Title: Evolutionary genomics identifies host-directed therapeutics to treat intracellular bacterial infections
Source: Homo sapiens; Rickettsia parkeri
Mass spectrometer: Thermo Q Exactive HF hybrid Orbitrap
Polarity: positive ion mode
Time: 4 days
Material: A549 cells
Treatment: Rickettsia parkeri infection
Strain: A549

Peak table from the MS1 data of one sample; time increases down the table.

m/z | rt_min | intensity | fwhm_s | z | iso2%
268.1039 | 0.40 | 1.6e6 | 1 | 1 | -
337.2346 | 0.41 | 1.7e6 | 3 | 1 | -
422.1643 | 0.42 | 2.2e6 | 2 | 1 | -
498.9011 | 0.42 | 1.0e7 | 2 | 1 | -
566.8885 | 0.42 | 6.8e6 | 2 | - | -
359.2401 | 0.42 | 5.5e6 | 2 | 1 | -
634.8761 | 0.42 | 4.9e6 | 2 | - | -
294.9387 | 0.42 | 4.4e6 | 2 | - | -
349.1831 | 0.42 | 3.9e6 | 2 | 1 | -
702.8634 | 0.42 | 3.0e6 | 2 | - | -
270.9775 | 0.42 | 2.3e6 | 2 | - | -
770.8506 | 0.42 | 2.2e6 | 2 | - | -
838.8381 | 0.42 | 1.9e6 | 2 | 1 | -
393.2094 | 0.42 | 1.8e6 | 2 | 1 | -
906.8250 | 0.42 | 1.6e6 | 2 | - | -
221.1698 | 0.42 | 1.5e6 | 3 | 2 | -
302.2183 | 0.42 | 1.5e6 | 3 | - | -
474.9400 | 0.42 | 1.5e6 | 2 | - | -
353.1569 | 0.42 | 1.4e6 | 3 | 1 | 34
242.9254 | 0.42 | 1.2e6 | 2 | - | -
974.8136 | 0.42 | 1.1e6 | 2 | - | -
446.8876 | 0.42 | 9.5e5 | 2 | - | -
1110.7867 | 0.42 | 9.0e5 | 2 | - | -
1042.8006 | 0.42 | 8.9e5 | 2 | - | -
514.8753 | 0.42 | 8.9e5 | 1 | - | -
542.9275 | 0.42 | 8.8e5 | 2 | - | -
406.9524 | 0.42 | 8.5e5 | 2 | - | -
277.1047 | 0.43 | 9.7e6 | 2 | 1 | 6
233.0786 | 0.43 | 7.1e6 | 2 | 1 | 7
305.1569 | 0.43 | 6.0e6 | 2 | 1 | -
344.2277 | 0.43 | 3.6e6 | 6 | 1 | -
441.3323 | 0.43 | 3.0e6 | 2 | 1 | 22
388.2540 | 0.43 | 2.6e6 | 6 | - | -
275.1464 | 0.43 | 2.4e6 | 3 | - | -
287.1270 | 0.43 | 2.4e6 | 2 | 1 | 14
365.1572 | 0.43 | 1.6e6 | 2 | - | -
375.2142 | 0.43 | 1.3e6 | 2 | - | -
309.1307 | 0.43 | 1.2e6 | 3 | 1 | -
327.2012 | 0.43 | 1.0e6 | 6 | 1 | -
296.1581 | 0.43 | 8.9e5 | 3 | - | -
282.1422 | 0.43 | 8.8e5 | 3 | - | -
321.1308 | 0.43 | 8.3e5 | 2 | - | -
283.1751 | 0.44 | 1.6e6 | 6 | 1 | -
256.1754 | 0.44 | 1.6e6 | 6 | 1 | 24
305.1375 | 0.44 | 1.6e6 | 3 | - | -
348.0656 | 0.44 | 1.2e6 | 3 | - | -
322.1737 | 0.44 | 1.1e6 | 3 | - | -
231.1203 | 0.44 | 8.3e5 | 4 | - | -
298.1163 | 0.44 | 8.1e5 | 3 | - | -
225.1210 | 0.45 | 2.2e6 | 2 | - | -
511.3552 | 0.45 | 1.9e6 | 2 | - | -
302.1963 | 0.45 | 1.7e6 | 3 | 1 | -
265.1864 | 0.45 | 1.5e6 | 2 | - | -
334.7641 | 0.45 | 8.9e5 | 2 | - | -
316.2119 | 0.45 | 5.3e6 | 3 | 1 | -
324.1893 | 0.45 | 1.7e6 | 3 | - | -
259.1054 | 0.45 | 1.5e6 | 2 | - | -
340.1631 | 0.45 | 8.6e5 | 2 | - | -
338.2049 | 0.46 | 4.2e6 | 3 | 1 | -
281.1835 | 0.46 | 2.1e6 | 3 | - | -
354.1788 | 0.46 | 1.7e6 | 3 | 1 | -
267.1679 | 0.46 | 1.6e6 | 3 | - | -
289.1621 | 0.46 | 1.5e6 | 3 | - | -
287.0890 | 0.46 | 1.3e6 | 2 | - | -
372.1895 | 0.46 | 9.2e5 | 3 | - | -
303.1777 | 0.46 | 8.2e5 | 3 | - | -
372.2592 | 0.46 | 8.1e5 | 4 | - | -
345.1310 | 0.47 | 2.2e6 | 3 | 1 | -
352.2206 | 0.47 | 2.0e6 | 3 | 1 | -
271.1151 | 0.47 | 1.7e6 | 3 | - | -
357.1309 | 0.47 | 1.2e6 | 3 | - | -
415.3027 | 0.47 | 9.2e5 | 4 | - | -
315.1678 | 0.47 | 9.2e5 | 3 | - | -
269.1361 | 0.47 | 8.3e5 | 3 | - | -
343.1152 | 0.47 | 8.3e5 | 3 | - | -
341.1569 | 0.47 | 1.9e6 | 3 | 1 | -
267.1801 | 0.47 | 1.6e6 | 3 | 1 | -
253.1645 | 0.47 | 1.5e6 | 4 | - | -
245.1859 | 0.47 | 1.3e6 | 4 | 1 | -
327.1413 | 0.47 | 1.3e6 | 3 | 1 | -
323.1464 | 0.47 | 1.2e6 | 4 | - | -
311.1467 | 0.47 | 1.1e6 | 3 | - | -
339.1414 | 0.47 | 1.1e6 | 3 | 1 | 33
285.1313 | 0.47 | 1.0e6 | 3 | - | -
328.2327 | 0.47 | 1.0e6 | 4 | - | -
271.1516 | 0.47 | 8.6e5 | 3 | - | -
386.2755 | 0.47 | 8.2e5 | 4 | - | -
264.1571 | 0.47 | 8.2e5 | 3 | - | -
300.1990 | 0.48 | 6.4e6 | 3 | 2 | -
329.1569 | 0.48 | 5.0e6 | 3 | 1 | 5
273.1671 | 0.48 | 2.6e6 | 3 | - | -
434.7801 | 0.48 | 2.3e6 | 3 | 2 | -
284.2067 | 0.48 | 2.1e6 | 4 | - | -
567.3643 | 0.48 | 1.5e6 | 3 | 1 | -
313.1621 | 0.48 | 1.3e6 | 4 | - | -
381.1885 | 0.48 | 1.2e6 | 8 | - | -
259.2016 | 0.48 | 1.2e6 | 3 | - | -
345.1515 | 0.48 | 1.2e6 | 3 | - | -
455.2255 | 0.48 | 1.1e6 | 7 | 1 | -
415.1940 | 0.48 | 1.1e6 | 3 | - | -
399.1992 | 0.48 | 1.0e6 | 6 | - | -
383.1679 | 0.48 | 8.6e5 | 5 | - | -
325.1622 | 0.48 | 8.2e5 | 5 | - | -
337.1254 | 0.48 | 8.2e5 | 3 | - | -
526.3614 | 0.49 | 7.0e6 | 4 | 2 | -
351.2431 | 0.49 | 2.6e6 | 4 | 3 | -
251.1853 | 0.49 | 1.9e6 | 3 | - | -
256.8504 | 0.49 | 1.7e6 | 3 | 3 | -
403.1939 | 0.49 | 1.4e6 | 3 | - | -
397.1834 | 0.49 | 1.4e6 | 6 | 1 | -
456.7930 | 0.49 | 9.6e5 | 3 | 2 | -
585.3747 | 0.49 | 8.1e5 | 3 | 1 | -
352.2329 | 0.49 | 2.1e6 | 3 | 1 | -
768.5369 | 0.49 | 2.0e6 | 3 | 1 | -
364.2331 | 0.49 | 1.4e6 | 5 | 1 | -
362.7587 | 0.49 | 9.7e5 | 3 | 2 | -
332.2064 | 0.49 | 8.7e5 | 5 | - | -
360.2015 | 0.49 | 8.3e5 | 5 | - | -
318.1909 | 0.50 | 2.0e6 | 3 | - | -
380.2282 | 0.50 | 8.1e5 | 7 | - | -
309.2270 | 0.52 | 4.7e6 | 2 | 1 | -
334.2223 | 0.52 | 2.5e6 | 3 | 1 | -
376.2331 | 0.52 | 2.0e6 | 5 | 1 | -
348.2380 | 0.52 | 1.9e6 | 3 | 1 | -
388.2330 | 0.52 | 1.3e6 | 4 | 1 | -
374.2175 | 0.52 | 1.1e6 | 4 | - | -
422.2752 | 0.52 | 9.4e5 | 5 | 1 | -
434.2389 | 0.52 | 8.6e5 | 4 | - | -
331.2091 | 0.52 | 8.5e5 | 2 | - | -
320.2067 | 0.52 | 8.2e5 | 4 | - | -
441.7880 | 0.52 | 1.1e7 | 2 | 2 | -
244.1908 | 0.52 | 5.0e6 | 2 | 1 | -
882.5688 | 0.52 | 3.5e6 | 2 | 1 | -
362.2173 | 0.52 | 2.6e6 | 3 | 1 | -
420.2593 | 0.52 | 2.6e6 | 4 | 1 | -
266.1726 | 0.52 | 2.3e6 | 2 | - | -
247.1111 | 0.52 | 1.8e6 | 2 | - | -
334.1860 | 0.52 | 1.7e6 | 3 | - | -
392.2279 | 0.52 | 1.7e6 | 6 | 1 | -
360.2380 | 0.52 | 1.4e6 | 3 | 1 | -
406.2440 | 0.52 | 1.4e6 | 6 | 1 | -
436.2545 | 0.52 | 1.3e6 | 4 | 1 | -
464.2858 | 0.52 | 1.3e6 | 6 | 1 | -
289.2484 | 0.52 | 1.2e6 | 2 | - | -
450.2700 | 0.52 | 1.2e6 | 4 | 1 | -
462.2699 | 0.52 | 1.1e6 | 5 | 1 | -
459.2202 | 0.52 | 1.1e6 | 6 | 1 | -
406.2805 | 0.52 | 1.0e6 | 6 | - | -
434.2752 | 0.52 | 1.0e6 | 5 | - | -
404.2281 | 0.52 | 9.9e5 | 4 | 1 | -
476.2862 | 0.52 | 9.7e5 | 7 | 1 | -
432.2597 | 0.52 | 9.6e5 | 6 | 1 | -
416.2645 | 0.52 | 9.3e5 | 5 | - | -
494.2963 | 0.52 | 9.0e5 | 5 | 1 | -
448.2544 | 0.52 | 8.6e5 | 5 | - | -
402.2849 | 0.52 | 8.4e5 | 4 | - | -
576.3696 | 0.53 | 5.5e6 | 3 | 2 | -
404.2644 | 0.53 | 2.7e6 | 5 | 1 | -
346.2224 | 0.53 | 2.4e6 | 5 | 1 | -
390.2487 | 0.53 | 2.0e6 | 5 | 1 | -
392.2644 | 0.53 | 1.9e6 | 9 | 1 | -
427.2805 | 0.53 | 1.3e6 | 2 | 1 | -
388.2693 | 0.53 | 1.3e6 | 7 | 1 | -
478.3013 | 0.53 | 1.3e6 | 4 | 1 | -
418.2437 | 0.53 | 1.2e6 | 6 | - | -
384.5819 | 0.53 | 1.2e6 | 3 | 3 | -
418.2799 | 0.53 | 1.2e6 | 4 | 1 | -
402.2488 | 0.53 | 1.2e6 | 5 | 1 | -
424.2542 | 0.53 | 1.1e6 | 3 | 1 | -
482.2963 | 0.53 | 1.0e6 | 3 | 1 | -
460.2905 | 0.53 | 8.9e5 | 9 | 1 | -
401.1784 | 0.53 | 8.2e5 | 6 | - | -
374.2538 | 0.54 | 9.6e5 | 6 | - | -
336.2380 | 0.54 | 8.7e5 | 4 | - | -
350.2174 | 0.54 | 3.1e6 | 3 | 1 | -
393.2847 | 0.54 | 1.5e6 | 2 | - | -
448.2908 | 0.54 | 1.2e6 | 11 | 1 | -
332.2431 | 0.54 | 8.6e5 | 4 | - | -
446.3116 | 0.54 | 8.2e5 | 7 | 1 | -
384.2957 | 0.55 | 1.7e6 | 2 | - | -
462.3063 | 0.55 | 1.0e6 | 7 | - | -
431.0950 | 0.56 | 1.0e6 | 2 | 1 | -
237.0727 | 0.56 | 9.0e5 | 2 | - | -
450.3066 | 0.56 | 8.9e5 | 6 | 1 | -
408.2593 | 0.57 | 3.0e6 | 6 | 1 | -
300.2897 | 0.57 | 2.8e6 | 2 | 1 | -
385.1834 | 0.57 | 2.1e6 | 8 | 1 | -
466.3015 | 0.57 | 1.2e6 | 7 | 1 | -
443.2255 | 0.57 | 1.2e6 | 10 | - | -
641.4375 | 0.57 | 1.1e6 | 2 | 1 | -
316.2482 | 0.57 | 1.1e6 | 3 | 1 | -
438.3217 | 0.57 | 2.2e6 | 2 | 1 | -
273.2536 | 0.57 | 1.7e6 | 3 | 1 | -
250.1778 | 0.58 | 7.2e6 | 3 | 1 | -
442.3376 | 0.59 | 1.1e6 | 2 | 1 | -
279.0933 | 0.61 | 2.3e6 | 2 | 1 | -
369.1884 | 0.61 | 1.1e6 | 11 | 1 | -
377.7461 | 0.62 | 1.0e6 | 2 | 2 | -
713.4222 | 0.62 | 8.8e6 | 2 | 1 | 9
348.2017 | 0.62 | 7.4e6 | 3 | 1 | -
357.2145 | 0.62 | 2.5e6 | 2 | 2 | -
754.4854 | 0.62 | 1.3e6 | 2 | 1 | 11
304.1754 | 0.63 | 2.2e6 | 3 | 1 | -
332.2067 | 0.63 | 1.0e6 | 3 | 1 | -
583.3775 | 0.66 | 1.1e6 | 3 | 2 | -
418.2439 | 0.67 | 1.2e6 | 3 | 1 | -
446.2750 | 0.67 | 1.0e6 | 3 | 1 | -
447.2015 | 0.67 | 1.0e6 | 3 | 1 | -
423.1991 | 0.67 | 9.9e5 | 3 | 1 | -
297.1333 | 0.67 | 1.6e6 | 3 | 1 | -
476.2646 | 0.67 | 1.1e6 | 3 | 1 | -
322.2587 | 0.68 | 4.1e6 | 3 | 1 | -
299.1828 | 0.68 | 3.5e6 | 3 | 1 | -
277.2010 | 0.68 | 2.7e6 | 3 | 1 | -
294.2275 | 0.68 | 2.2e6 | 3 | 1 | -
460.2695 | 0.72 | 5.3e6 | 3 | 1 | 6
415.2116 | 0.72 | 2.7e6 | 3 | 1 | 6
432.2381 | 0.72 | 1.8e6 | 3 | 1 | -
274.2740 | 0.72 | 1.1e6 | 4 | 1 | -
516.3334 | 0.72 | 8.3e5 | 3 | 1 | -
288.2896 | 0.73 | 2.4e6 | 4 | 1 | -
453.1884 | 0.75 | 1.9e6 | 3 | 1 | 5
448.2330 | 0.75 | 1.8e6 | 3 | 1 | -
431.2065 | 0.75 | 1.8e6 | 3 | 1 | -
363.2617 | 0.77 | 4.8e6 | 3 | 1 | 3
442.4005 | 0.77 | 9.1e6 | 3 | 1 | 4
399.3331 | 0.77 | 1.7e6 | 3 | 1 | -
323.2693 | 0.77 | 1.4e6 | 3 | 1 | -
356.3635 | 0.77 | 1.2e6 | 4 | 1 | -
385.3173 | 0.77 | 1.0e6 | 3 | - | -
337.1047 | 0.78 | 1.0e6 | 3 | 1 | -
288.1958 | 0.81 | 1.0e6 | 4 | 1 | -
230.2480 | 0.83 | 2.7e6 | 3 | 1 | -
316.2846 | 0.86 | 8.5e5 | 3 | 1 | -
360.3108 | 0.87 | 1.5e6 | 4 | 1 | 3
337.2350 | 0.87 | 8.1e5 | 6 | 1 | -
254.2479 | 0.89 | 1.4e6 | 3 | 1 | -
370.2953 | 0.89 | 9.9e5 | 3 | 1 | -
272.2584 | 0.89 | 9.6e5 | 3 | 1 | -
468.3089 | 0.89 | 5.0e6 | 3 | 1 | 5
293.1351 | 0.96 | 2.8e6 | 3 | 1 | 10
380.2400 | 0.96 | 8.3e5 | 3 | 1 | 9
468.3087 | 0.98 | 5.0e6 | 3 | 1 | 5
334.2951 | 0.98 | 1.7e6 | 3 | 1 | 3
298.2741 | 0.99 | 4.6e6 | 3 | 1 | 2
280.2635 | 0.99 | 3.7e6 | 3 | 1 | 2
567.3646 | 1.00 | 1.4e6 | 2 | 1 | 8
316.3210 | 1.01 | 1.1e6 | 4 | 1 | -
452.2774 | 1.03 | 1.1e6 | 8 | 1 | 4
496.3036 | 1.03 | 4.6e6 | 2 | 1 | 6
528.2724 | 1.03 | 2.1e6 | 2 | 1 | 6
437.3740 | 1.04 | 1.8e6 | 3 | 1 | 9
459.3560 | 1.04 | 9.0e5 | 3 | 1 | -
304.2998 | 1.05 | 3.2e6 | 3 | 1 | 2
516.3064 | 1.05 | 1.3e6 | 6 | 1 | -
372.3109 | 1.07 | 3.9e6 | 3 | 1 | 4
369.3477 | 1.07 | 9.1e5 | 3 | 1 | -
568.3403 | 1.08 | 9.5e5 | 3 | 1 | 8
268.2635 | 1.09 | 1.1e6 | 3 | 1 | -
286.2741 | 1.09 | 9.9e5 | 3 | 1 | -
422.3742 | 1.09 | 1.3e6 | 3 | 1 | 4
546.3196 | 1.10 | 1.3e6 | 3 | 1 | 7
526.2931 | 1.11 | 2.1e6 | 3 | 1 | 6
524.2989 | 1.12 | 1.1e6 | 4 | 1 | -
544.3404 | 1.12 | 3.1e6 | 3 | 1 | 5
504.2725 | 1.14 | 1.9e6 | 3 | 1 | 5
502.2932 | 1.15 | 8.8e6 | 3 | 1 | 5
520.3404 | 1.15 | 3.7e6 | 3 | 1 | -
384.3950 | 1.15 | 1.0e6 | 6 | - | -
524.2753 | 1.16 | 1.5e6 | 3 | 1 | -
546.2574 | 1.16 | 8.5e5 | 3 | 1 | -
358.2013 | 1.17 | 4.1e6 | 3 | 1 | 3
300.2898 | 1.17 | 2.3e6 | 3 | 1 | 3
414.2641 | 1.17 | 8.5e5 | 3 | 1 | -
313.1435 | 1.17 | 2.5e6 | 3 | 1 | 3
335.1254 | 1.17 | 2.1e6 | 3 | 1 | -
351.0995 | 1.17 | 8.1e5 | 3 | 1 | 10
480.2724 | 1.19 | 1.9e6 | 3 | 1 | 5
398.3267 | 1.19 | 2.5e6 | 6 | 1 | 4
482.3245 | 1.20 | 9.4e5 | 3 | 1 | -
596.3353 | 1.22 | 1.5e6 | 3 | 1 | 7
318.3004 | 1.22 | 8.8e6 | 3 | 1 | 2
508.3404 | 1.23 | 9.6e5 | 3 | 1 | 6
538.4583 | 1.24 | 1.1e6 | 3 | 1 | -
258.2792 | 1.25 | 1.9e6 | 3 | 1 | -
421.2327 | 1.25 | 1.0e6 | 3 | 1 | -
381.2977 | 1.25 | 8.1e5 | 3 | 1 | -
554.2881 | 1.26 | 5.8e6 | 3 | 1 | 7
520.3402 | 1.26 | 3.6e6 | 5 | - | -
486.3558 | 1.26 | 3.3e6 | 3 | 1 | 5
500.3714 | 1.26 | 2.9e6 | 3 | 1 | 6
444.3087 | 1.26 | 2.1e6 | 3 | 1 | 5
576.2700 | 1.26 | 9.0e5 | 3 | 1 | -
286.2740 | 1.26 | 1.5e6 | 3 | 1 | -
394.3295 | 1.26 | 8.2e5 | 4 | 1 | -
372.3474 | 1.27 | 9.6e5 | 3 | 1 | -
572.3350 | 1.28 | 8.0e6 | 3 | 1 | 6
340.2304 | 1.30 | 3.5e6 | 3 | 1 | 4
298.3468 | 1.31 | 1.2e6 | 3 | 1 | -
291.2529 | 1.31 | 1.1e6 | 3 | 1 | -
392.3135 | 1.31 | 9.7e5 | 9 | 1 | -
548.3349 | 1.32 | 4.1e6 | 3 | 1 | 7
552.2698 | 1.32 | 3.6e6 | 3 | 1 | -
574.2517 | 1.32 | 1.6e6 | 3 | 1 | 4
389.2687 | 1.32 | 1.1e6 | 3 | 1 | -
321.1664 | 1.33 | 2.2e6 | 3 | 1 | 9
322.2716 | 1.34 | 2.6e6 | 3 | 1 | -
252.2686 | 1.34 | 1.2e6 | 3 | 1 | -
546.3557 | 1.35 | 1.3e6 | 5 | 1 | 10
466.3505 | 1.35 | 9.7e5 | 4 | 1 | -
284.2946 | 1.36 | 1.1e7 | 3 | 1 | 2
266.2842 | 1.36 | 1.4e6 | 3 | 1 | -
518.3221 | 1.37 | 3.3e6 | 3 | 1 | -
506.2881 | 1.37 | 1.6e6 | 3 | 1 | 5
372.3474 | 1.40 | 1.7e6 | 3 | 1 | -
394.3294 | 1.40 | 1.4e6 | 3 | 1 | 5
270.1853 | 1.41 | 2.2e6 | 3 | 1 | 2
408.3236 | 1.41 | 1.3e6 | 3 | 1 | -
501.3258 | 1.47 | 3.9e6 | 3 | 1 | 4
545.3507 | 1.49 | 1.1e7 | 5 | 1 | 38
633.4769 | 1.49 | 1.1e6 | 4 | - | -
661.5070 | 1.49 | 9.3e6 | 5 | 1 | 9
689.5382 | 1.49 | 3.1e6 | 5 | - | -
672.3478 | 1.49 | 9.9e5 | 5 | - | -
675.5226 | 1.50 | 1.1e7 | 5 | 1 | -
518.3213 | 1.50 | 6.9e6 | 3 | 1 | -
608.3709 | 1.50 | 5.5e6 | 4 | 1 | -
1018.6438 | 1.50 | 2.8e6 | 3 | 1 | 22
263.0467 | 1.50 | 2.7e6 | 4 | - | -
525.2533 | 1.50 | 1.3e6 | 3 | 1 | -
982.6304 | 1.50 | 1.3e6 | 2 | 1 | -
995.5683 | 1.50 | 1.2e6 | 3 | 1 | -
301.7876 | 1.50 | 1.2e6 | 5 | - | -
592.3758 | 1.50 | 8.8e5 | 4 | 1 | -
509.2793 | 1.51 | 1.1e7 | 5 | 1 | 7
529.3996 | 1.51 | 3.9e6 | 3 | 1 | -
375.1718 | 1.51 | 1.7e6 | 3 | - | -
319.1092 | 1.51 | 1.5e6 | 3 | - | -
1004.6152 | 1.51 | 1.4e6 | 3 | 1 | -
1017.6871 | 1.51 | 9.4e5 | 3 | - | -
546.3714 | 1.52 | 5.6e6 | 4 | 1 | -
355.2885 | 1.52 | 1.2e6 | 69 | - | -
301.7971 | 1.52 | 1.1e6 | 3 | - | -
788.5954 | 1.52 | 1.1e7 | 2 | 1 | 14
431.2348 | 1.52 | 2.0e6 | 4 | 1 | -
647.4924 | 1.52 | 1.9e6 | 5 | - | -
690.5421 | 1.52 | 1.5e6 | 5 | 1 | -
632.4551 | 1.52 | 1.5e6 | 5 | - | -
284.2947 | 1.52 | 1.5e6 | 4 | 1 | -
301.7921 | 1.52 | 1.4e6 | 3 | - | -
677.5288 | 1.52 | 1.3e6 | 4 | - | -
555.3347 | 1.52 | 8.3e5 | 3 | - | -
1008.6453 | 1.52 | 8.1e5 | 2 | - | -
544.3377 | 1.53 | 5.4e6 | 4 | - | -
619.4610 | 1.53 | 8.5e5 | 5 | - | -
454.2929 | 1.54 | 7.4e6 | 3 | 1 | -
476.2748 | 1.54 | 1.2e6 | 3 | - | -
434.3395 | 1.55 | 4.2e6 | 6 | 1 | 4
332.3310 | 1.56 | 3.5e6 | 3 | 1 | 2
603.4036 | 1.56 | 1.6e6 | 4 | 1 | -
480.3086 | 1.57 | 6.0e6 | 3 | 1 | 5
532.3058 | 1.57 | 1.4e6 | 8 | 1 | 7
502.2911 | 1.58 | 1.4e6 | 3 | 1 | -
448.2905 | 1.60 | 1.0e6 | 3 | 1 | -
425.2145 | 1.60 | 8.7e5 | 3 | 1 | -
556.3034 | 1.62 | 2.1e6 | 3 | 1 | 7
375.3215 | 1.62 | 8.7e5 | 4 | 1 | -
300.2895 | 1.63 | 1.7e6 | 3 | 1 | -
400.3420 | 1.64 | 1.0e7 | 3 | 1 | 3
551.3812 | 1.64 | 6.2e6 | 3 | 1 | 5
528.3932 | 1.64 | 4.7e6 | 3 | - | -
544.3374 | 1.65 | 2.8e6 | 4 | 1 | -
574.3504 | 1.67 | 4.4e6 | 3 | 1 | 6
527.3414 | 1.67 | 4.3e6 | 3 | 1 | -
583.3240 | 1.68 | 1.7e6 | 4 | 1 | 7
623.3168 | 1.68 | 1.1e6 | 4 | 1 | -
487.3523 | 1.69 | 4.6e6 | 4 | 1 | 4
601.3348 | 1.69 | 2.5e6 | 4 | 1 | 6
480.3099 | 1.71 | 5.7e6 | 5 | 1 | -
548.3705 | 1.71 | 1.9e6 | 3 | 1 | -
562.4020 | 1.71 | 1.4e6 | 4 | 1 | -
492.3237 | 1.71 | 1.4e6 | 4 | 1 | -
576.4177 | 1.71 | 1.1e6 | 4 | 1 | 8
502.2912 | 1.71 | 1.1e6 | 5 | 1 | -
520.3554 | 1.71 | 9.8e5 | 4 | 1 | -
475.2973 | 1.71 | 8.3e5 | 4 | 1 | 6
526.3141 | 1.72 | 2.9e6 | 5 | 1 | 6
502.3266 | 1.72 | 1.7e6 | 3 | 1 | -
510.3557 | 1.73 | 9.6e5 | 5 | - | -
532.3036 | 1.74 | 7.7e6 | 3 | 1 | 5
284.3310 | 1.74 | 1.5e6 | 3 | 1 | -
554.2852 | 1.74 | 1.2e6 | 3 | 1 | -
375.3216 | 1.75 | 9.6e5 | 3 | 1 | -
572.3323 | 1.76 | 2.2e6 | 3 | 1 | -
504.3426 | 1.77 | 6.8e6 | 3 | 1 | 5
600.3665 | 1.77 | 8.4e5 | 3 | 1 | -
460.2801 | 1.78 | 4.4e6 | 4 | 1 | 5
426.3578 | 1.80 | 3.7e6 | 4 | 1 | -
268.2999 | 1.80 | 3.4e6 | 3 | 1 | -
508.3037 | 1.81 | 7.3e6 | 4 | 1 | 5
